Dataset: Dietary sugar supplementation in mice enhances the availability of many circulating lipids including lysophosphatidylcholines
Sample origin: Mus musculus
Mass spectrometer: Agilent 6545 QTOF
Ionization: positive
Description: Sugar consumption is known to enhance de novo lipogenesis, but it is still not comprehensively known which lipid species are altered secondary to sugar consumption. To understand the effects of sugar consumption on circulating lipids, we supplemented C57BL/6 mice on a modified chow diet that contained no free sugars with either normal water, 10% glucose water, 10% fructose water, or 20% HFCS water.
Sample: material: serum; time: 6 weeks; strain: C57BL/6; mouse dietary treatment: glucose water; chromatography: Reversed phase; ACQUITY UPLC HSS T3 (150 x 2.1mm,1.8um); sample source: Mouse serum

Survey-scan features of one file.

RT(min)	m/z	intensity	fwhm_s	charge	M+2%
2.33	499.3	9.1e2	7	-	-
2.33	171.1	3.1e2	3	-	-
2.34	498.8	1.1e3	6	-	-
2.34	267.2	7.4e2	7	-	-
2.34	725.0	6.0e2	19	-	-
2.34	303.2	4.1e2	5	-	-
2.34	307.2	4.0e2	6	-	-
2.34	207.2	3.2e2	3	-	-
2.34	716.4	2.8e2	8	-	-
2.35	484.0	7.8e2	14	-	-
2.35	242.9	4.4e2	57	-	-
2.35	1342.7	2.8e2	2	-	-
2.36	254.3	6.7e2	6	-	-
2.36	445.6	6.2e2	15	-	-
2.37	726.0	3.4e2	2	-	-
2.38	528.9	8.1e2	61	-	-
2.38	285.2	6.4e2	8	-	-
2.38	390.9	3.1e2	13	-	-
2.38	1452.7	2.6e2	4	-	-
2.40	256.3	3.7e2	5	-	-
2.42	483.6	6.9e2	18	-	-
2.43	660.5	2.5e2	6	-	-
2.44	404.2	5.3e2	8	-	-
2.44	313.2	3.4e2	7	-	-
2.45	760.5	3.5e2	24	-	-
2.45	446.0	3.3e2	5	-	-
2.46	313.2	1.4e3	8	-	-
2.46	572.4	4.8e2	10	-	-
2.46	588.8	2.4e2	3	-	-
2.46	238.1	8.3e2	5	-	-
2.47	542.4	1.2e3	7	1	-
2.47	331.1	1.0e3	8	-	-
2.47	566.8	3.6e2	4	-	-
2.47	357.2	3.0e2	4	-	-
2.49	395.1	4.2e2	6	-	-
2.49	265.3	3.3e2	8	-	-
2.50	431.2	9.4e2	7	-	-
2.50	786.5	4.9e2	11	-	-
2.50	394.3	2.8e2	5	-	-
2.51	616.5	1.5e3	11	1	-
2.51	456.3	1.3e3	8	1	-
2.51	369.2	1.2e3	8	-	-
2.51	393.8	8.4e2	10	-	-
2.51	394.3	6.6e2	4	-	-
2.51	455.4	3.5e2	9	-	-
2.51	441.4	3.1e2	4	-	-
2.51	269.2	6.1e2	7	-	-
2.51	279.2	6.0e2	16	-	-
2.51	251.2	5.3e2	2	-	-
2.51	386.2	4.6e2	6	-	-
2.51	390.9	3.5e2	10	-	-
2.53	394.8	3.7e2	7	-	-
2.53	848.5	3.2e2	13	-	-
2.54	357.3	5.1e2	5	-	-
2.54	470.3	3.7e2	7	-	-
2.56	323.1	6.3e2	6	-	-
2.56	405.1	4.6e2	5	-	-
2.56	223.2	3.3e2	4	-	-
2.57	297.2	1.3e3	13	-	-
2.57	1122.7	7.0e2	183	-	-
2.57	186.2	5.2e2	6	-	-
2.57	313.2	3.4e2	4	-	-
2.57	410.2	3.2e2	4	-	-
2.57	716.4	2.9e2	4	-	-
2.57	962.7	2.5e2	4	-	-
2.58	251.1	6.3e2	12	-	-
2.58	335.2	5.7e2	30	-	-
2.59	1276.7	5.3e2	92	-	-
2.59	704.9	4.9e2	129	-	-
2.60	251.2	1.1e3	7	-	-
2.60	487.4	9.2e2	8	1	-
2.60	334.3	5.2e2	8	-	-
2.60	804.5	3.7e2	7	-	-
2.60	484.4	3.6e2	6	-	-
2.60	1452.7	2.5e2	4	-	-
2.61	221.1	4.1e2	6	-	-
2.61	1474.7	3.6e2	69	-	-
2.63	305.3	7.5e2	8	-	-
2.63	473.4	4.4e2	10	-	-
2.63	566.8	2.8e2	4	-	-
2.64	748.8	1.4e3	63	-	-
2.64	295.2	1.0e3	11	-	-
2.65	282.3	6.2e2	34	-	-
2.65	214.9	3.4e2	7	-	-
2.65	227.2	4.6e2	4	-	-
2.65	1496.6	3.6e2	52	-	-
2.65	588.8	3.5e2	7	-	-
2.65	265.2	3.2e2	3	-	-
2.66	414.3	5.1e2	15	-	-
2.68	968.8	5.7e2	80	-	-
2.68	382.3	4.1e2	6	-	-
2.68	848.5	3.3e2	8	-	-
2.68	630.4	3.3e2	7	-	-
2.69	990.7	2.2e2	4	-	-
2.70	880.8	3.6e2	3	-	-
2.70	760.5	2.5e2	3	-	-
2.72	726.8	1.3e3	164	-	-
2.72	231.3	5.9e2	9	-	-
2.72	600.4	5.6e2	10	-	-
2.72	412.9	4.0e2	11	-	-
